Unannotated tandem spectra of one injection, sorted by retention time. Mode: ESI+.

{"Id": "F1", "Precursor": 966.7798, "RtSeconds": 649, "mz_values": [394.3078, 420.2893, 438.3004, 439.2841, 456.3102, 457.3121, 458.3165, 474.3209, 475.3241, 476.3260], "intensity_values": [5, 4, 14, 5, 64, 19, 5, 100, 31, 5]}

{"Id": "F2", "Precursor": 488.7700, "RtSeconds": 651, "mz_values": [146.0825, 147.0863, 158.0827, 159.0829, 159.1182, 171.1164, 185.0988, 187.1506, 188.0917, 189.1259, 197.1301, 199.1475, 202.1235, 209.1333, 216.1229, 233.1164, 238.1445, 253.1575, 271.1680, 286.2183, 306.2067, 346.2382, 357.2408, 364.2486, 374.2327, 382.3105, 383.3087, 392.2434, 393.2444, 452.3147, 453.2607, 457.2926, 470.3257, 471.3298, 474.3213, 475.3037], "intensity_values": [61, 10, 11, 14, 18, 14, 10, 10, 12, 9, 10, 12, 9, 9, 12, 9, 10, 12, 10, 12, 9, 30, 11, 19, 32, 34, 9, 44, 11, 21, 9, 11, 100, 28, 9, 16]}

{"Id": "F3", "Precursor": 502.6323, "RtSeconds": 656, "mz_values": [157.0494, 160.0977, 161.1018, 161.1319, 171.1158, 172.0981, 187.1494, 197.1337, 202.1075, 202.1711, 205.1208, 205.1607, 207.1031, 213.1652, 251.1825, 270.1714, 308.2953, 310.2007, 336.2160, 378.2632, 379.2666, 406.2591, 407.2615, 484.3423, 485.3466], "intensity_values": [5, 100, 9, 4, 5, 5, 7, 6, 17, 6, 5, 7, 4, 6, 4, 10, 14, 8, 6, 37, 10, 37, 8, 19, 7]}

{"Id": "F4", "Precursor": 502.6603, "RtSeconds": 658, "mz_values": [160.0976, 161.1007, 172.0975, 173.1326, 187.1486, 202.1077, 270.1695, 336.2172, 360.2519, 378.2639, 379.2673, 406.2585, 407.2616, 484.3424, 485.3441], "intensity_values": [100, 8, 5, 4, 4, 16, 8, 5, 5, 38, 10, 31, 9, 15, 7]}

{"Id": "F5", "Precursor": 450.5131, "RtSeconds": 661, "mz_values": [278.2475, 309.2426, 310.2460], "intensity_values": [12, 100, 27]}

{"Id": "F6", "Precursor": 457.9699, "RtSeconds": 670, "mz_values": [376.8704, 439.2817, 440.3097], "intensity_values": [79, 100, 82]}

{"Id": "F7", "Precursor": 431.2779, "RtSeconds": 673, "mz_values": [182.1099], "intensity_values": [100]}

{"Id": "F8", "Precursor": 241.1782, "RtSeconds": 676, "mz_values": [195.1761], "intensity_values": [100]}

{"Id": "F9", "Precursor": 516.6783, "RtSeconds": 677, "mz_values": [157.0502, 159.1165, 163.1119, 173.1321, 183.0644, 185.0953, 187.1481, 189.1630, 193.0818, 197.1334, 199.1488, 201.1644, 202.1709, 203.1069, 207.1015, 213.1254, 215.1428, 217.1250, 227.1794, 231.1378, 233.1544, 235.0982, 237.1098, 237.1642, 273.1478, 291.1582, 293.2280, 297.1846, 311.2395, 315.1960, 343.1909, 401.1913, 419.2028, 439.2807, 457.2934, 475.3044], "intensity_values": [43, 28, 46, 31, 35, 30, 60, 40, 30, 42, 66, 48, 50, 31, 31, 55, 55, 47, 43, 36, 41, 35, 30, 30, 41, 42, 37, 32, 54, 40, 88, 30, 100, 57, 41, 34]}

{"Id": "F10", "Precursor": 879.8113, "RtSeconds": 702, "mz_values": [299.2582, 300.2614, 440.2774, 441.2795, 518.3830], "intensity_values": [100, 23, 40, 10, 6]}

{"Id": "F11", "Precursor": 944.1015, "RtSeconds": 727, "mz_values": [325.2735, 326.2773, 327.2780, 337.2740, 338.2781, 466.2915, 467.2957, 478.2910, 479.2911], "intensity_values": [100, 27, 7, 43, 13, 27, 8, 14, 4]}

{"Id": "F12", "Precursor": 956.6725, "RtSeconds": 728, "mz_values": [325.2741, 337.2733, 338.2773, 339.2809, 466.2925, 478.2924, 479.2940], "intensity_values": [5, 100, 24, 5, 5, 39, 6]}

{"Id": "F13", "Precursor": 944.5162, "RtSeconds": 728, "mz_values": [325.2739, 326.2783, 327.2784, 337.2740, 338.2786, 339.2804, 466.2917, 478.2908, 479.2949], "intensity_values": [100, 12, 6, 33, 11, 6, 30, 13, 6]}

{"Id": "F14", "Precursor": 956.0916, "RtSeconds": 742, "mz_values": [216.0627, 337.2735, 338.2773, 460.2813, 461.2852, 466.2917, 478.2927, 479.2956, 480.2963], "intensity_values": [5, 48, 10, 17, 6, 6, 100, 30, 6]}

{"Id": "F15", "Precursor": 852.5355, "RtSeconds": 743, "mz_values": [294.2794, 325.2740, 326.2779, 327.2775, 337.2722, 405.2391, 448.2820, 449.2856, 460.2840, 466.2925, 466.7197, 467.2958, 478.2892], "intensity_values": [11, 85, 19, 7, 16, 14, 18, 17, 7, 100, 6, 28, 5]}

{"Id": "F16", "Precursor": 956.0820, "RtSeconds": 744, "mz_values": [337.2733, 338.2763, 460.2817, 461.2862, 466.2910, 478.2928, 479.2957, 480.3001, 614.3477, 615.3531, 632.3595, 943.5773], "intensity_values": [45, 10, 19, 4, 7, 100, 23, 5, 7, 4, 9, 7]}

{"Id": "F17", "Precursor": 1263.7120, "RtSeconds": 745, "mz_values": [578.3293, 596.3405, 597.3426, 598.3431, 614.3514, 615.3542, 616.3537], "intensity_values": [8, 66, 27, 8, 100, 41, 10]}

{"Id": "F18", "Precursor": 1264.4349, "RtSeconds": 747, "mz_values": [250.1268, 578.3298, 596.3411, 597.3438, 598.3423, 614.3522, 615.3546, 616.3538], "intensity_values": [4, 9, 67, 23, 7, 100, 37, 10]}

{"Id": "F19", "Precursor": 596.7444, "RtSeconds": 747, "mz_values": [165.1290, 250.1258, 251.1293, 266.1222, 268.1387, 278.1200, 279.1235, 280.1357, 296.1302, 320.2034, 354.1887, 355.1902, 372.1990, 373.2044, 384.2039, 396.1976, 398.2140, 414.2074, 442.2060, 444.2243, 460.2159, 472.2521, 560.3196, 561.3210, 578.3279, 579.3258, 580.3350], "intensity_values": [6, 100, 21, 8, 10, 26, 7, 6, 8, 7, 23, 8, 21, 6, 11, 9, 8, 15, 10, 7, 18, 7, 9, 7, 48, 8, 9]}

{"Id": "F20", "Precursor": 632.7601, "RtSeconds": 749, "mz_values": [250.1270, 251.1295, 266.1211, 268.1367, 278.1213, 296.1318, 354.1881, 372.1992, 396.1992, 414.2097, 442.2045, 460.2151, 461.2181, 560.3185, 578.3293, 579.3328, 596.3410, 597.3428, 614.3515, 615.3542], "intensity_values": [100, 13, 5, 7, 24, 4, 11, 12, 7, 7, 11, 18, 4, 7, 18, 8, 35, 12, 30, 10]}

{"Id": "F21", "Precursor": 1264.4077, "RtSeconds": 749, "mz_values": [250.1263, 278.1201, 460.2141, 560.3185, 578.3284, 579.3324, 596.3401, 597.3422, 598.3391, 614.3502, 615.3530, 616.3536], "intensity_values": [10, 7, 7, 4, 14, 10, 75, 30, 7, 100, 44, 12]}

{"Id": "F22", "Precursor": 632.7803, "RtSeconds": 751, "mz_values": [165.1285, 250.1259, 251.1300, 252.1224, 266.1209, 267.1286, 268.1368, 278.1217, 279.1242, 296.1316, 354.1884, 355.1928, 372.2000, 373.2026, 382.1829, 384.1986, 396.1991, 402.2047, 414.2071, 424.1927, 442.2026, 443.2099, 460.2146, 461.2146, 560.3175, 561.3235, 578.3285, 579.3318, 596.3392, 597.3416, 598.3414, 614.3493, 615.3531, 616.3538], "intensity_values": [4, 100, 14, 10, 7, 6, 12, 24, 5, 5, 11, 5, 15, 5, 8, 5, 10, 7, 10, 5, 12, 5, 24, 4, 8, 4, 19, 11, 32, 15, 7, 31, 15, 7]}

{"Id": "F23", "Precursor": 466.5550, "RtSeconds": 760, "mz_values": [294.2791, 325.2737, 326.2771], "intensity_values": [13, 100, 24]}

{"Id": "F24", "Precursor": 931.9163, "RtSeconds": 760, "mz_values": [216.0640, 294.2797, 295.2827, 313.2723, 325.2743, 326.2765, 405.2395, 448.2805, 449.2844, 466.2924, 467.2946, 468.2982], "intensity_values": [4, 5, 4, 6, 55, 17, 7, 22, 7, 100, 31, 5]}

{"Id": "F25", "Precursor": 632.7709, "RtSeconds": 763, "mz_values": [250.1259, 251.1298, 266.1216, 268.1349, 278.1209, 279.1251, 287.1346, 288.1411, 296.1309, 325.2722, 354.1892, 355.1944, 358.1827, 372.1983, 373.2032, 384.1990, 396.1986, 397.2036, 414.2100, 424.1949, 432.2194, 442.2033, 443.2081, 454.2399, 460.2151, 461.2168, 472.2490, 560.3185, 561.3202, 578.3282, 579.3336, 596.3386, 597.3428, 598.3416, 614.3500, 615.3559], "intensity_values": [100, 22, 7, 7, 29, 5, 5, 7, 6, 9, 15, 5, 6, 16, 5, 5, 15, 5, 5, 5, 10, 18, 9, 5, 24, 9, 7, 12, 6, 17, 16, 34, 11, 6, 44, 16]}

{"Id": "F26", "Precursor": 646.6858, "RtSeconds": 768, "mz_values": [250.1264, 251.1293, 252.1236, 266.1213, 267.1266, 268.1367, 278.1208, 279.1238, 368.2049, 372.1990, 386.2147, 398.2137, 410.2131, 428.2247, 438.2090, 446.2354, 456.2199, 457.2208, 474.2303, 475.2341, 486.2674, 504.2780, 574.3326, 592.3442, 593.3483, 610.3554, 611.3575, 612.3577, 628.3658, 629.3685, 630.3691], "intensity_values": [100, 19, 5, 7, 4, 5, 14, 4, 10, 5, 12, 6, 9, 7, 5, 4, 13, 4, 20, 5, 6, 5, 9, 23, 12, 33, 14, 6, 23, 9, 4]}

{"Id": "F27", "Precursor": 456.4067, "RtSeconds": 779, "mz_values": [282.2786, 283.2824, 313.2735, 314.2767, 315.2826], "intensity_values": [13, 6, 100, 41, 7]}

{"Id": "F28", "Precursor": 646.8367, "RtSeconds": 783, "mz_values": [250.1253, 262.1254, 264.1419, 265.1451, 266.1372, 280.1365, 282.1529, 292.1368, 310.1476, 368.2033, 386.2142, 398.2127, 410.2135, 428.2234, 438.2093, 446.2377, 456.2193, 474.2313, 475.2337, 574.3333, 575.3335, 592.3440, 593.3474, 610.3561, 611.3574, 612.3619, 628.3654, 629.3668, 632.3593], "intensity_values": [8, 5, 100, 12, 5, 9, 8, 26, 4, 10, 11, 5, 11, 8, 7, 4, 9, 18, 5, 8, 5, 20, 7, 37, 17, 8, 35, 12, 7]}

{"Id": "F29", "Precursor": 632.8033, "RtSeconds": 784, "mz_values": [222.0948, 250.1263, 251.1300, 252.1236, 278.1214, 279.1228, 354.1890, 372.1999, 382.1835, 396.1981, 424.1925, 436.2303, 442.2044, 443.2057, 454.2440, 460.2130, 560.3203, 578.3284, 579.3333, 596.3375, 597.3407, 610.3546, 614.3474, 615.3512], "intensity_values": [8, 100, 11, 9, 21, 7, 12, 8, 6, 5, 6, 5, 16, 6, 6, 7, 5, 13, 5, 18, 9, 5, 12, 4]}

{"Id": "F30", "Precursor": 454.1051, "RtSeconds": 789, "mz_values": [282.2796, 283.2828, 299.2588], "intensity_values": [100, 22, 11]}

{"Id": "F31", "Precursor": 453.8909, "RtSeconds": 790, "mz_values": [155.0116, 282.2786, 283.2826, 299.2582, 300.2606], "intensity_values": [5, 100, 22, 30, 9]}

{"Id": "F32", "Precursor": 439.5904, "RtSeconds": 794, "mz_values": [171.1176, 173.1335, 181.1030, 183.1174, 185.1339, 187.1486, 191.1448, 195.1179, 197.1318, 199.1487, 201.1644, 207.1021, 207.1154, 209.1338, 210.1408, 211.1484, 213.1630, 215.1786, 217.1595, 221.1338, 223.1475, 225.1640, 233.1303, 235.1473, 237.1639, 239.1432, 239.1801, 248.1512, 249.1640, 251.1806, 253.1920, 293.2251, 307.2409, 353.2111, 354.2133, 421.2744], "intensity_values": [71, 54, 44, 51, 52, 60, 43, 62, 95, 72, 73, 34, 37, 71, 40, 60, 53, 36, 36, 39, 69, 73, 35, 44, 45, 38, 67, 35, 67, 47, 39, 49, 34, 75, 41, 100]}

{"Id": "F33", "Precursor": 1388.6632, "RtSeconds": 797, "mz_values": [193.1592, 201.1652, 207.1007, 217.1576, 225.1109, 247.1318, 259.2071, 287.1634, 325.1795, 343.1897, 353.2113, 361.2003, 362.2047, 371.2202, 421.2725, 422.2766, 439.2835, 440.2865, 441.2910, 455.2793, 457.2949, 458.2972, 475.3025, 747.4445, 799.4816, 895.5711, 896.5720, 913.5809, 914.5832, 915.5910, 930.5848, 931.5913, 932.5976, 933.6017, 1369.8773, 1370.8805], "intensity_values": [22, 13, 11, 10, 13, 11, 13, 12, 15, 34, 11, 21, 10, 9, 33, 11, 91, 29, 11, 18, 100, 31, 17, 10, 15, 31, 14, 46, 35, 14, 10, 31, 19, 11, 10, 10]}

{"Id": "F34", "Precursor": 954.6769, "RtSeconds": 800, "mz_values": [216.0633, 308.2933, 311.2599, 325.2735, 339.2896, 340.2918, 419.2559, 462.2970, 463.3006, 480.3090, 481.3104, 482.3117], "intensity_values": [6, 5, 4, 7, 59, 13, 6, 21, 6, 100, 28, 9]}

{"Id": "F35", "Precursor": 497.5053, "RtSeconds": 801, "mz_values": [325.2735, 326.2773, 401.1944], "intensity_values": [100, 28, 16]}

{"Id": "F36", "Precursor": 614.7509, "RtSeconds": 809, "mz_values": [250.1261, 251.1293, 266.1200, 267.1249, 268.1368, 269.1404, 278.1205, 279.1222, 296.1309, 298.2736, 320.2557, 372.1999, 442.2039, 443.2080, 460.2149, 461.2178, 578.3292, 579.3312, 596.3396, 597.3420, 598.3389], "intensity_values": [100, 17, 6, 4, 29, 4, 21, 4, 6, 6, 5, 9, 29, 5, 43, 13, 13, 5, 67, 26, 13]}

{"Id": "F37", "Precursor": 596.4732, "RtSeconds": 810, "mz_values": [250.1265, 251.1296, 268.1370, 269.1387, 278.1205, 279.1228, 293.1872, 296.1336, 298.2726, 311.2005, 336.1636, 354.1890, 372.2001, 373.2030, 384.2010, 396.1970, 414.2112, 418.2002, 430.2005, 442.2054, 443.2072, 444.2132, 460.2151, 461.2174, 462.2165, 542.3071, 560.3221, 578.3295, 579.3349], "intensity_values": [100, 27, 15, 18, 40, 11, 7, 10, 22, 11, 9, 11, 7, 7, 9, 7, 12, 7, 7, 48, 8, 8, 89, 18, 9, 9, 20, 45, 24]}

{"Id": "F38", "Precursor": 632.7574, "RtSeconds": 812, "mz_values": [250.1270, 251.1295, 252.1232, 266.1210, 268.1369, 278.1213, 296.1311, 372.1992, 442.2046, 443.2076, 460.2159, 461.2183, 578.3298, 579.3321, 596.3411, 597.3439, 598.3431, 614.3513, 615.3538], "intensity_values": [100, 14, 5, 5, 21, 20, 5, 5, 20, 6, 36, 11, 13, 4, 53, 20, 5, 25, 11]}

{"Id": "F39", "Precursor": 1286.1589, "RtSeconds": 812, "mz_values": [250.1271, 268.1377, 278.1212, 442.2026, 460.2144, 461.2184, 462.2190, 560.3123, 578.3302, 579.3316, 580.3300, 596.3403, 597.3428, 598.3414, 614.3510, 615.3542, 616.3530, 651.3368, 651.8378, 652.3365, 654.3423, 655.3453, 656.3448, 657.3445, 670.3020, 967.0160, 968.0140], "intensity_values": [19, 6, 7, 10, 29, 10, 5, 4, 14, 6, 5, 73, 25, 8, 43, 18, 6, 8, 6, 7, 100, 46, 11, 4, 5, 5, 6]}

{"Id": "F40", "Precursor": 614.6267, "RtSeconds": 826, "mz_values": [165.1267, 191.1454, 222.0950, 248.1091, 249.1175, 250.1257, 251.1284, 262.1258, 268.1353, 269.1418, 278.1205, 300.1987, 340.1737, 354.1901, 372.1989, 380.2022, 384.1948, 398.2173, 408.1961, 409.2024, 426.2112, 427.2111, 442.2054, 444.2202, 445.2236, 460.2146, 462.2298, 544.3231, 545.3234, 562.3338, 563.3461, 578.3275, 580.3411, 596.3384, 597.3415, 598.3552], "intensity_values": [7, 5, 10, 6, 7, 100, 13, 5, 18, 6, 25, 5, 6, 11, 12, 8, 6, 6, 9, 9, 28, 8, 7, 34, 10, 17, 18, 8, 5, 9, 6, 6, 11, 15, 6, 20]}

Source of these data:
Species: Sorangium cellulosum
Instrument: maXis 4G
Preparation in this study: Culture extracts (pools of three biological replicates) and medium blank extracts; LC-MS on maXis 4G qTOF, auto-MS2 versus SPL-MS2 acquisition.
Medium: P medium
Method: SPL-MS2
Strain: So ceGT47
Extract: culture extract
Project: Sorangium cellulosum So ce38 and So ceGT47, various media, auto-MS2 and SPL-MS2
Repository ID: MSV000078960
